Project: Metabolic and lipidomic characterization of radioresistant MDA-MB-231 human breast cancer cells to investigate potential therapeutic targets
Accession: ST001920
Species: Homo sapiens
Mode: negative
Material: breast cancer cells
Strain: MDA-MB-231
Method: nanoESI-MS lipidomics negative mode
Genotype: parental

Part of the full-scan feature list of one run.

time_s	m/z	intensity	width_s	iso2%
107	609.8	5.4e3	3	-
107	612.2	4.7e3	16	-
107	578.4	3.5e3	4	-
107	511.0	6.0e3	3	-
107	606.3	3.6e3	3	-
107	623.3	2.5e3	8	-
107	863.6	5.6e3	5	-
107	568.2	5.4e3	4	-
107	718.6	4.3e3	5	-
107	508.5	4.1e3	2	-
107	810.5	2.6e3	2	-
107	622.8	2.5e3	4	-
107	759.5	5.1e3	6	-
107	887.8	5.0e3	1	-
107	559.9	5.0e3	7	-
107	1012.5	2.5e3	6	-
108	577.2	3.0e3	3	-
108	548.0	2.9e3	3	-
108	887.6	6.7e3	7	-
108	596.2	5.8e3	4	-
108	595.1	5.1e3	5	-
108	597.0	3.7e3	2	-
108	819.5	3.5e3	3	-
108	837.6	2.8e3	3	-
108	776.6	2.7e3	2	-
108	649.2	2.4e3	3	-
108	764.5	2.4e3	5	-
108	611.0	6.8e3	27	-
108	789.4	5.6e3	9	-
108	557.1	5.3e3	8	-
108	861.6	4.8e3	4	-
108	836.0	4.6e3	1	-
108	510.1	3.8e3	6	-
108	1040.4	3.1e3	5	-
108	610.6	6.0e3	2	-
108	809.9	3.7e3	14	-
108	552.1	3.1e3	7	-
108	857.6	2.6e3	5	-
108	615.1	2.5e3	7	-
108	597.2	3.1e3	12	-
108	1040.1	2.9e3	1	-
108	556.3	2.8e3	3	-
108	561.7	6.8e3	3	-
108	567.1	4.6e3	7	-
108	744.6	2.4e3	8	-
108	607.6	3.2e3	1	-
108	833.5	3.0e3	5	-
108	761.7	4.4e3	4	-
108	784.8	3.8e3	7	-
108	567.8	3.4e3	2	-
109	613.0	4.8e3	10	-
109	1040.7	4.0e3	5	-
109	510.3	3.2e3	1	-
109	835.6	5.4e3	7	-
109	757.9	4.6e3	5	-
109	820.4	3.1e3	2	-
109	1014.5	2.6e3	9	-
109	1036.2	2.5e3	3	-
109	577.3	3.2e3	4	-
109	533.4	3.0e3	13	-
109	540.4	3.0e3	2	-
109	1064.5	2.8e3	1	-
109	832.7	2.7e3	6	-
109	837.5	2.5e3	4	-
109	623.1	2.4e3	2	-
109	587.9	6.3e3	8	-
109	568.2	4.8e3	2	-
109	775.6	3.5e3	4	-
109	549.8	3.0e3	3	-
109	749.6	2.7e3	9	-
109	622.1	2.5e3	2	-
109	888.6	3.6e3	2	-
109	762.1	3.2e3	6	-
109	887.3	3.2e3	1	-
109	762.4	2.8e3	9	-
109	533.8	2.5e3	2	-
109	818.8	3.7e3	1	-
109	552.2	3.1e3	6	-
109	861.6	3.7e3	4	-
109	774.5	3.1e3	8	-
109	790.7	3.1e3	1	-
109	722.6	2.9e3	2	-
109	831.3	2.7e3	4	-
109	618.0	2.7e3	6	-
109	634.9	2.7e3	4	-
109	507.0	2.6e3	3	-
109	804.5	2.4e3	2	-
110	748.6	4.4e3	7	-
110	631.0	3.0e3	5	-
110	810.7	2.4e3	2	-
110	534.1	5.1e3	3	-
110	758.3	4.2e3	5	-
110	590.2	4.1e3	8	-
110	617.1	3.5e3	4	-
110	835.2	3.0e3	3	-
110	577.4	2.8e3	8	-
110	888.0	4.4e3	1	-
110	632.0	3.1e3	5	-
110	595.7	2.8e3	1	-
110	834.6	3.1e3	6	-
